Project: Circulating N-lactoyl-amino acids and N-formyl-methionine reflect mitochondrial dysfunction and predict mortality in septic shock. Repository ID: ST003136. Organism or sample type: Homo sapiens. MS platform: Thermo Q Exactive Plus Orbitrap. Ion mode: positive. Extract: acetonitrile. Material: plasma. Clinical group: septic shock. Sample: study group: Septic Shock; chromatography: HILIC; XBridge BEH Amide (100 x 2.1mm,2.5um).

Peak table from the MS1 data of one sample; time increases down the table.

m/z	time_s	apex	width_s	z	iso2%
196.095	239	1.1e5	6	-	-
227.053	239	1.1e5	5	-	-
297.088	239	8.8e4	8	-	-
425.142	239	8.6e4	5	-	-
317.056	239	7.0e4	20	-	-
302.196	240	3.9e5	10	-	-
374.254	240	1.2e5	10	-	-
160.133	240	1.2e5	8	-	-
244.079	240	9.7e4	6	-	-
346.018	240	7.3e4	5	-	-
290.196	240	7.1e4	14	-	-
195.088	240	6.4e4	8	-	-
199.001	241	6.1e5	15	1	40
75.055	241	2.1e5	54	-	-
176.038	241	1.9e5	7	-	-
522.154	241	1.6e5	6	-	-
73.076	241	1.5e5	7	-	-
542.290	241	1.3e5	6	-	-
118.065	242	7.8e5	4	-	-
252.196	242	4.5e5	7	2	-
157.076	242	3.5e5	6	-	-
194.118	242	3.2e5	34	-	-
428.301	242	3.1e5	5	1	-
475.133	242	3.1e5	6	1	-
526.337	242	2.4e5	5	-	-
265.035	242	2.2e5	6	-	-
229.118	242	1.6e5	7	-	-
492.143	242	1.6e5	6	-	-
158.084	242	1.3e5	5	-	-
347.158	242	5.8e4	10	-	-
264.123	242	5.8e4	5	-	-
212.103	242	5.6e4	5	-	-
503.261	244	1.2e6	6	1	-
132.081	244	8.3e5	7	-	-
685.369	244	6.3e5	5	1	-
481.280	244	5.4e5	5	1	-
130.065	244	4.9e5	7	-	-
206.095	244	4.8e5	6	-	-
431.169	244	3.9e5	5	-	-
160.076	244	3.8e5	10	-	-
